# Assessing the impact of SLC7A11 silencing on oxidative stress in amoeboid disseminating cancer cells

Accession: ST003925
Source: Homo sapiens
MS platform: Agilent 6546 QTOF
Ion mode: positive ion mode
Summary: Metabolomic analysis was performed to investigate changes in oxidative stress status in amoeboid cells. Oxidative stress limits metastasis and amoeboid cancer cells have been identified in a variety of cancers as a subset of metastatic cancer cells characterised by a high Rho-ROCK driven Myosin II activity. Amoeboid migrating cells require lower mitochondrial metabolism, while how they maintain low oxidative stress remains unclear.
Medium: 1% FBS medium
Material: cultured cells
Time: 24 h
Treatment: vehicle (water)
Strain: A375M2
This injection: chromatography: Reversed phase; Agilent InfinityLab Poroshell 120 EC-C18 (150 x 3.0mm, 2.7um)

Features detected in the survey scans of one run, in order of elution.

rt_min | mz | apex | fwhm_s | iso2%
10.25 | 859.663 | 6.6e3 | 10 | -
10.25 | 781.700 | 6.2e3 | 8 | -
10.27 | 629.311 | 2.4e4 | 5 | -
10.27 | 714.809 | 1.4e4 | 5 | -
10.27 | 857.265 | 1.4e4 | 8 | -
10.27 | 583.290 | 1.2e4 | 6 | -
10.27 | 952.851 | 9.3e3 | 7 | -
10.27 | 1071.323 | 8.2e3 | 8 | -
10.27 | 1071.451 | 7.6e3 | 14 | -
10.27 | 714.557 | 7.5e3 | 9 | -
10.27 | 781.514 | 6.7e3 | 8 | -
10.27 | 955.079 | 5.8e3 | 6 | -
10.27 | 859.365 | 5.8e3 | 9 | -
10.27 | 857.872 | 5.7e3 | 7 | -
10.29 | 609.306 | 2.4e4 | 6 | -
10.29 | 591.355 | 1.3e4 | 5 | -
10.29 | 779.335 | 1.1e4 | 8 | -
10.29 | 714.724 | 8.6e3 | 11 | -
10.29 | 1087.210 | 7.4e3 | 13 | -
10.29 | 1224.667 | 6.1e3 | 6 | -
10.29 | 952.287 | 5.6e3 | 9 | -
10.29 | 766.770 | 5.5e3 | 15 | -
10.29 | 781.606 | 5.5e3 | 6 | -
10.30 | 479.243 | 3.0e4 | 7 | -
10.30 | 935.498 | 2.0e4 | 9 | 15
10.30 | 714.641 | 1.2e4 | 8 | -
10.30 | 194.078 | 1.2e4 | 5 | -
10.30 | 475.234 | 8.8e3 | 9 | -
10.30 | 857.677 | 8.6e3 | 9 | -
10.30 | 791.068 | 8.2e3 | 9 | -
10.30 | 955.067 | 7.4e3 | 12 | -
10.30 | 714.649 | 7.1e3 | 4 | -
10.30 | 870.080 | 6.8e3 | 10 | -
10.30 | 1071.200 | 5.8e3 | 7 | -
10.32 | 779.698 | 1.6e4 | 9 | -
10.32 | 713.332 | 1.5e4 | 4 | -
10.32 | 790.884 | 1.3e4 | 8 | -
10.32 | 869.971 | 1.3e4 | 9 | -
10.32 | 195.111 | 1.2e4 | 7 | -
10.32 | 869.868 | 1.2e4 | 9 | -
10.32 | 790.975 | 9.5e3 | 9 | -
10.32 | 790.791 | 9.5e3 | 10 | -
10.32 | 869.771 | 8.3e3 | 8 | -
10.32 | 966.518 | 7.1e3 | 9 | -
10.32 | 312.154 | 7.1e3 | 4 | -
10.32 | 966.297 | 6.8e3 | 8 | -
10.32 | 966.402 | 6.5e3 | 9 | -
10.32 | 468.252 | 6.3e3 | 6 | -
10.32 | 725.062 | 6.3e3 | 6 | -
10.32 | 675.375 | 6.2e3 | 5 | -
10.32 | 476.767 | 5.8e3 | 9 | -
10.34 | 870.071 | 8.6e3 | 11 | -
10.34 | 372.151 | 8.6e3 | 5 | -
10.34 | 521.253 | 7.7e3 | 5 | -
10.34 | 966.413 | 6.7e3 | 7 | -
10.34 | 792.789 | 6.4e3 | 11 | -
10.34 | 870.176 | 5.7e3 | 10 | -
10.34 | 724.980 | 5.5e3 | 7 | -
10.34 | 1087.328 | 5.5e3 | 9 | -
10.36 | 281.109 | 1.3e4 | 5 | -
10.36 | 404.199 | 9.3e3 | 4 | -
10.36 | 669.000 | 8.1e3 | 5 | -
10.36 | 791.158 | 6.5e3 | 11 | -
10.36 | 210.108 | 5.8e3 | 4 | -
10.36 | 515.018 | 5.7e3 | 5 | -
10.37 | 113.070 | 3.6e4 | 4 | -
10.37 | 471.058 | 3.4e4 | 5 | -
10.37 | 229.153 | 3.4e4 | 5 | -
10.37 | 474.230 | 3.3e4 | 10 | -
10.37 | 127.058 | 3.3e4 | 6 | -
10.37 | 144.064 | 2.2e4 | 7 | -
10.37 | 158.116 | 1.5e4 | 4 | -
10.37 | 112.111 | 1.5e4 | 6 | -
10.37 | 295.095 | 1.4e4 | 6 | -
10.37 | 183.148 | 1.2e4 | 6 | -
10.37 | 498.779 | 1.1e4 | 7 | -
10.37 | 141.101 | 9.6e3 | 4 | -
10.37 | 759.200 | 8.8e3 | 5 | -
10.37 | 647.021 | 8.8e3 | 5 | -
10.37 | 974.568 | 8.0e3 | 5 | -
10.37 | 457.070 | 7.8e3 | 5 | -
10.37 | 948.751 | 7.6e3 | 4 | -
10.37 | 363.081 | 6.3e3 | 4 | -
10.37 | 325.122 | 6.3e3 | 4 | -
10.37 | 509.004 | 6.1e3 | 4 | -
10.37 | 790.701 | 6.1e3 | 11 | -
10.37 | 421.202 | 6.0e3 | 4 | -
10.37 | 841.090 | 5.8e3 | 6 | -
10.37 | 841.016 | 5.6e3 | 5 | -
10.37 | 966.530 | 5.5e3 | 11 | -
10.37 | 690.982 | 5.5e3 | 4 | -
10.37 | 439.227 | 5.4e3 | 4 | -
10.39 | 979.523 | 2.8e4 | 8 | 19
10.39 | 759.403 | 9.3e3 | 5 | -
10.39 | 490.265 | 8.9e3 | 5 | -
10.39 | 357.213 | 8.8e3 | 5 | -
10.39 | 948.741 | 6.1e3 | 5 | -
10.39 | 917.278 | 5.7e3 | 7 | -
10.41 | 525.284 | 1.6e4 | 6 | -
10.41 | 627.316 | 8.2e3 | 6 | -
10.41 | 635.380 | 7.9e3 | 4 | -
10.41 | 105.953 | 6.8e3 | 14 | -
10.41 | 1068.578 | 6.4e3 | 5 | -
10.42 | 453.341 | 2.3e4 | 5 | -
10.42 | 653.331 | 2.1e4 | 6 | -
10.42 | 673.337 | 2.0e4 | 6 | -
10.42 | 491.296 | 1.0e4 | 5 | -
10.44 | 371.195 | 1.0e4 | 5 | -
10.44 | 396.894 | 8.6e3 | 41 | -
10.44 | 269.111 | 8.5e3 | 6 | -
10.44 | 845.226 | 6.1e3 | 11 | -
10.46 | 757.357 | 2.2e4 | 5 | -
10.46 | 202.923 | 1.4e4 | 117 | -
10.46 | 298.869 | 1.4e4 | 112 | -
10.46 | 218.909 | 5.8e3 | 111 | -
10.47 | 102.925 | 2.7e4 | 112 | -
10.47 | 1023.550 | 2.5e4 | 8 | 20
10.47 | 198.939 | 1.9e4 | 120 | -
10.47 | 434.843 | 1.8e4 | 25 | -
10.47 | 180.929 | 1.7e4 | 118 | -
10.47 | 374.903 | 1.2e4 | 100 | -
10.47 | 456.825 | 1.2e4 | 24 | -
10.47 | 588.822 | 9.8e3 | 112 | -
10.47 | 610.804 | 9.6e3 | 27 | -
10.47 | 999.190 | 9.6e3 | 6 | -
10.47 | 282.891 | 8.7e3 | 32 | -
10.47 | 264.897 | 8.2e3 | 13 | -
10.47 | 420.854 | 7.7e3 | 26 | -
10.47 | 136.930 | 7.7e3 | 21 | -
10.47 | 531.256 | 7.6e3 | 6 | -
10.47 | 318.226 | 7.4e3 | 8 | -
10.47 | 1065.396 | 7.2e3 | 6 | -
10.47 | 998.936 | 7.0e3 | 11 | -
10.47 | 396.883 | 6.4e3 | 5 | -
10.47 | 1077.529 | 6.2e3 | 8 | -
10.47 | 1141.855 | 6.0e3 | 8 | -
10.47 | 326.867 | 5.9e3 | 24 | -
10.47 | 829.434 | 5.8e3 | 5 | -
10.47 | 394.851 | 5.7e3 | 116 | -
10.49 | 412.860 | 3.2e4 | 23 | -
10.49 | 391.191 | 3.2e4 | 5 | -
10.49 | 588.406 | 2.6e4 | 5 | -
10.49 | 116.940 | 2.3e4 | 115 | -
10.49 | 428.827 | 2.2e4 | 60 | -
10.49 | 158.080 | 2.2e4 | 6 | -
10.49 | 130.085 | 2.1e4 | 6 | -
10.49 | 460.251 | 1.7e4 | 5 | -
10.49 | 376.891 | 1.6e4 | 79 | -
10.49 | 242.916 | 1.4e4 | 33 | -
10.49 | 140.949 | 1.2e4 | 53 | -
10.49 | 398.873 | 1.0e4 | 100 | -
10.49 | 566.843 | 1.0e4 | 62 | -
10.49 | 1065.598 | 1.0e4 | 6 | -
10.49 | 520.791 | 8.8e3 | 17 | -
10.49 | 318.140 | 8.6e3 | 9 | -
10.49 | 414.838 | 8.2e3 | 38 | -
10.49 | 304.885 | 7.9e3 | 33 | -
10.49 | 626.770 | 7.8e3 | 13 | -
10.49 | 372.869 | 7.7e3 | 27 | -
10.49 | 632.786 | 7.5e3 | 60 | -
10.49 | 1141.781 | 7.1e3 | 10 | -
10.49 | 371.990 | 6.9e3 | 8 | -
10.49 | 1141.425 | 6.5e3 | 9 | -
10.49 | 320.850 | 6.0e3 | 37 | -
10.49 | 102.942 | 5.6e3 | 116 | -
10.51 | 414.128 | 1.3e4 | 8 | -
10.51 | 1065.463 | 1.1e4 | 10 | -
10.51 | 1065.535 | 9.4e3 | 9 | -
10.51 | 258.880 | 9.3e3 | 34 | -
10.51 | 226.055 | 8.9e3 | 7 | -
10.51 | 999.059 | 8.7e3 | 8 | -
10.51 | 450.808 | 8.5e3 | 35 | -
10.51 | 176.979 | 7.4e3 | 23 | -
10.51 | 1065.851 | 7.0e3 | 10 | -
10.51 | 604.789 | 7.0e3 | 57 | -
10.51 | 1141.566 | 6.6e3 | 8 | -
10.51 | 1006.943 | 6.4e3 | 18 | -
10.51 | 323.158 | 6.3e3 | 5 | -
10.51 | 999.251 | 6.1e3 | 11 | -
10.52 | 717.362 | 2.4e4 | 4 | -
10.52 | 242.032 | 9.0e3 | 13 | -
10.52 | 1141.638 | 8.0e3 | 12 | -
10.52 | 392.146 | 8.0e3 | 7 | -
10.52 | 126.936 | 7.9e3 | 53 | -
10.54 | 439.227 | 1.9e4 | 5 | -
10.54 | 801.384 | 1.4e4 | 5 | -
10.54 | 1141.712 | 8.8e3 | 12 | -
10.54 | 534.290 | 8.4e3 | 7 | -
10.54 | 1141.499 | 7.9e3 | 10 | -
10.54 | 1073.867 | 7.6e3 | 12 | -
10.54 | 1150.640 | 6.4e3 | 14 | -
10.54 | 998.997 | 6.1e3 | 11 | -
10.54 | 998.868 | 5.8e3 | 19 | -
10.54 | 947.650 | 5.8e3 | 8 | -
10.54 | 1007.004 | 5.6e3 | 19 | -
10.56 | 1067.576 | 3.4e4 | 6 | 18
10.56 | 780.454 | 2.8e4 | 5 | -
10.56 | 393.208 | 2.5e4 | 7 | -
10.56 | 697.358 | 1.6e4 | 6 | -
10.56 | 1074.002 | 8.5e3 | 13 | -
10.56 | 1073.804 | 8.2e3 | 9 | -
10.56 | 1065.602 | 8.0e3 | 6 | -
10.56 | 1074.062 | 7.6e3 | 10 | -
10.56 | 553.269 | 7.3e3 | 8 | -
10.56 | 1065.331 | 6.4e3 | 10 | -
10.56 | 1074.138 | 5.8e3 | 19 | -
10.56 | 1065.522 | 5.7e3 | 12 | -
10.56 | 1007.125 | 5.7e3 | 9 | -
10.56 | 1006.751 | 5.4e3 | 21 | -
10.57 | 542.804 | 2.6e4 | 6 | -
10.57 | 1073.789 | 6.9e3 | 8 | -
10.57 | 1006.694 | 5.9e3 | 17 | -
10.59 | 1150.717 | 6.9e3 | 12 | -
10.59 | 1007.064 | 5.8e3 | 15 | -
10.59 | 118.946 | 5.5e3 | 120 | -
10.61 | 593.815 | 6.4e3 | 4 | -
10.62 | 1111.601 | 3.0e4 | 6 | 21
10.62 | 740.459 | 3.0e4 | 5 | -
10.62 | 373.212 | 1.6e4 | 4 | -
10.62 | 556.304 | 1.2e4 | 6 | -
10.62 | 575.282 | 1.2e4 | 9 | -
10.62 | 195.111 | 9.0e3 | 6 | -
10.62 | 761.389 | 8.6e3 | 4 | -
10.62 | 1150.564 | 7.4e3 | 15 | -
10.62 | 392.188 | 6.4e3 | 4 | -
10.62 | 540.299 | 6.0e3 | 4 | -
10.64 | 613.336 | 1.3e4 | 6 | -
10.64 | 562.339 | 8.0e3 | 6 | -
10.64 | 845.409 | 6.4e3 | 4 | -
10.64 | 946.913 | 6.2e3 | 7 | -
10.64 | 133.085 | 5.7e3 | 19 | -
10.66 | 415.221 | 2.7e4 | 4 | -
10.66 | 423.735 | 1.5e4 | 5 | -
10.66 | 824.479 | 1.5e4 | 6 | -
10.66 | 382.187 | 8.8e3 | 4 | -
10.66 | 789.269 | 8.2e3 | 5 | -
10.66 | 1073.936 | 6.0e3 | 21 | -
10.66 | 947.123 | 6.0e3 | 7 | -
10.67 | 396.896 | 7.9e3 | 13 | -
10.69 | 435.217 | 3.2e4 | 5 | -
10.69 | 1155.627 | 2.5e4 | 7 | 24
10.69 | 597.294 | 1.5e4 | 7 | -
10.69 | 584.353 | 1.0e4 | 7 | -
10.69 | 1074.069 | 8.2e3 | 14 | -
10.69 | 430.262 | 7.5e3 | 5 | -
10.69 | 623.301 | 7.0e3 | 8 | -
10.71 | 439.227 | 2.4e4 | 5 | -
10.71 | 578.316 | 1.2e4 | 8 | -
10.72 | 784.485 | 2.1e4 | 5 | -
10.72 | 589.831 | 9.9e3 | 8 | -
10.72 | 403.737 | 8.4e3 | 4 | -
10.74 | 437.234 | 2.4e4 | 8 | -
10.74 | 445.748 | 2.2e4 | 5 | -
10.74 | 395.224 | 1.7e4 | 5 | -
10.74 | 214.926 | 1.4e4 | 16 | -
10.74 | 415.210 | 7.0e3 | 5 | -
10.76 | 1199.653 | 2.3e4 | 7 | 29
10.76 | 600.329 | 1.6e4 | 7 | -
10.76 | 606.366 | 1.5e4 | 6 | -
10.76 | 868.505 | 1.3e4 | 4 | -
10.76 | 323.119 | 1.2e4 | 5 | -
10.76 | 645.314 | 8.5e3 | 7 | -
10.76 | 418.877 | 7.8e3 | 122 | -
10.76 | 175.033 | 7.4e3 | 5 | -
10.76 | 126.127 | 6.9e3 | 24 | -
10.77 | 327.118 | 2.5e4 | 14 | -
10.77 | 619.307 | 1.5e4 | 9 | -
10.77 | 184.041 | 8.7e3 | 5 | -
10.77 | 1287.700 | 7.2e3 | 5 | -
10.77 | 202.052 | 6.3e3 | 13 | -
10.77 | 201.068 | 6.1e3 | 13 | -
10.77 | 1194.696 | 5.8e3 | 6 | -
10.77 | 197.988 | 5.8e3 | 11 | -
10.77 | 314.169 | 5.6e3 | 6 | -
10.79 | 158.026 | 1.1e4 | 9 | -
10.79 | 386.135 | 5.9e3 | 4 | -
10.79 | 667.333 | 5.7e3 | 10 | -
10.79 | 972.134 | 5.6e3 | 9 | -
10.81 | 460.251 | 3.1e4 | 4 | -
10.81 | 641.322 | 1.4e4 | 8 | -
10.81 | 521.305 | 9.7e3 | 5 | -
10.81 | 370.096 | 8.9e3 | 6 | -
10.82 | 355.061 | 2.7e4 | 6 | -
10.82 | 833.466 | 2.6e4 | 5 | -
10.82 | 1243.679 | 2.5e4 | 6 | 32
10.82 | 291.093 | 1.9e4 | 5 | -
10.82 | 467.761 | 1.8e4 | 4 | -
10.82 | 628.378 | 1.8e4 | 6 | -
10.82 | 622.343 | 1.4e4 | 6 | -
10.82 | 429.887 | 1.4e4 | 5 | -
10.82 | 828.510 | 1.3e4 | 5 | -
10.82 | 417.237 | 1.2e4 | 4 | -
10.82 | 425.750 | 1.1e4 | 5 | -
10.82 | 390.236 | 9.2e3 | 4 | -
10.82 | 667.325 | 7.4e3 | 8 | -
10.82 | 1238.722 | 7.3e3 | 6 | -
10.84 | 127.086 | 2.8e4 | 5 | -
10.84 | 296.159 | 2.6e4 | 5 | -
10.84 | 471.058 | 2.5e4 | 5 | -
10.84 | 917.487 | 2.1e4 | 6 | -
10.84 | 416.083 | 1.7e4 | 14 | -
10.84 | 229.153 | 1.4e4 | 5 | -
10.84 | 410.069 | 1.2e4 | 14 | -
10.84 | 493.038 | 1.2e4 | 5 | -
10.84 | 396.099 | 1.1e4 | 14 | -
10.84 | 912.530 | 1.0e4 | 4 | -
10.84 | 574.281 | 8.8e3 | 4 | -
10.84 | 251.101 | 7.8e3 | 6 | -
10.84 | 305.108 | 7.6e3 | 5 | -
10.84 | 113.005 | 6.8e3 | 11 | -
10.84 | 110.975 | 6.3e3 | 6 | -
10.84 | 647.020 | 6.3e3 | 4 | -
10.84 | 761.994 | 6.2e3 | 9 | -
10.86 | 348.236 | 3.7e4 | 7 | -
10.86 | 479.243 | 2.8e4 | 6 | -
10.86 | 382.102 | 2.5e4 | 5 | -
10.86 | 113.070 | 2.4e4 | 5 | -
10.86 | 295.095 | 1.4e4 | 5 | -
10.86 | 144.065 | 1.1e4 | 5 | -
10.86 | 112.111 | 9.6e3 | 6 | -
10.86 | 166.046 | 8.8e3 | 10 | -
10.86 | 531.217 | 8.5e3 | 4 | -
10.86 | 143.080 | 8.4e3 | 5 | -
10.86 | 141.101 | 7.9e3 | 6 | -
10.86 | 212.036 | 7.1e3 | 11 | -
10.86 | 396.895 | 6.8e3 | 41 | -
10.86 | 457.070 | 6.3e3 | 4 | -
10.86 | 341.099 | 6.3e3 | 4 | -
10.86 | 515.021 | 5.5e3 | 4 | -
10.87 | 650.392 | 1.8e4 | 7 | -
10.87 | 1287.705 | 1.7e4 | 6 | 36
10.87 | 474.288 | 9.6e3 | 4 | -
10.87 | 689.340 | 6.5e3 | 5 | -
10.89 | 444.562 | 2.8e4 | 7 | -
10.89 | 644.355 | 1.3e4 | 5 | -
10.89 | 663.333 | 1.2e4 | 7 | -
10.89 | 374.914 | 6.7e3 | 80 | -
10.91 | 492.251 | 3.4e4 | 6 | -
10.91 | 481.259 | 1.6e4 | 23 | -
10.91 | 260.184 | 1.3e4 | 4 | -
10.91 | 447.763 | 1.3e4 | 5 | -
10.91 | 961.512 | 1.3e4 | 5 | -
10.91 | 877.492 | 1.2e4 | 5 | -
10.91 | 439.249 | 9.1e3 | 5 | -
10.91 | 872.535 | 6.8e3 | 4 | -
10.92 | 395.105 | 3.2e4 | 14 | -
10.92 | 705.211 | 1.8e4 | 5 | -
10.92 | 685.347 | 1.4e4 | 8 | -
10.92 | 489.773 | 1.4e4 | 4 | -
10.92 | 666.369 | 1.1e4 | 7 | -
10.92 | 586.029 | 1.1e4 | 14 | -
10.92 | 440.859 | 7.5e3 | 132 | -
10.92 | 608.010 | 6.8e3 | 13 | -
10.92 | 328.112 | 6.6e3 | 14 | -
10.94 | 675.895 | 1.6e4 | 5 | -
10.94 | 672.404 | 1.5e4 | 6 | -
10.94 | 1331.729 | 1.1e4 | 12 | 47
10.94 | 285.140 | 6.7e3 | 8 | -
10.94 | 328.120 | 6.4e3 | 11 | -
10.94 | 711.351 | 6.4e3 | 7 | -
10.94 | 729.379 | 5.5e3 | 6 | -
10.96 | 261.129 | 6.0e3 | 121 | -
10.96 | 451.908 | 5.7e3 | 10 | -
10.99 | 472.255 | 2.4e4 | 5 | -
10.99 | 514.263 | 1.7e4 | 5 | -
10.99 | 701.488 | 1.7e4 | 5 | -
10.99 | 694.417 | 1.3e4 | 7 | -
10.99 | 707.359 | 1.2e4 | 6 | -
10.99 | 511.786 | 1.0e4 | 4 | -
10.99 | 466.585 | 8.7e3 | 8 | -
10.99 | 469.774 | 7.9e3 | 4 | -
10.99 | 688.381 | 7.4e3 | 10 | -
10.99 | 921.520 | 6.7e3 | 4 | -
10.99 | 1005.539 | 5.6e3 | 4 | -
11.01 | 523.269 | 2.0e4 | 5 | -
11.01 | 323.119 | 1.2e4 | 5 | -
11.01 | 1375.765 | 7.2e3 | 6 | -
11.01 | 1375.751 | 7.1e3 | 8 | -
11.01 | 518.313 | 6.3e3 | 4 | -
11.02 | 488.587 | 3.6e4 | 13 | -
11.02 | 318.140 | 2.5e4 | 5 | -
11.04 | 115.086 | 2.9e4 | 6 | -
11.04 | 471.058 | 2.2e4 | 6 | -
11.04 | 493.039 | 1.4e4 | 6 | -
11.04 | 295.095 | 1.3e4 | 6 | -
11.04 | 183.148 | 1.3e4 | 5 | -
11.04 | 112.111 | 1.1e4 | 6 | -
11.04 | 486.935 | 1.1e4 | 7 | -
11.04 | 229.153 | 1.0e4 | 5 | -
11.04 | 716.430 | 1.0e4 | 7 | -
11.04 | 113.070 | 9.9e3 | 5 | -
11.04 | 125.070 | 9.6e3 | 5 | -
11.04 | 646.351 | 9.2e3 | 4 | -
11.04 | 169.132 | 8.2e3 | 4 | -
11.04 | 729.372 | 7.4e3 | 13 | -
11.04 | 647.020 | 7.3e3 | 4 | -
11.04 | 710.393 | 7.1e3 | 8 | -
11.04 | 481.593 | 7.0e3 | 9 | -
11.04 | 144.065 | 6.8e3 | 5 | -
11.04 | 668.997 | 6.1e3 | 4 | -
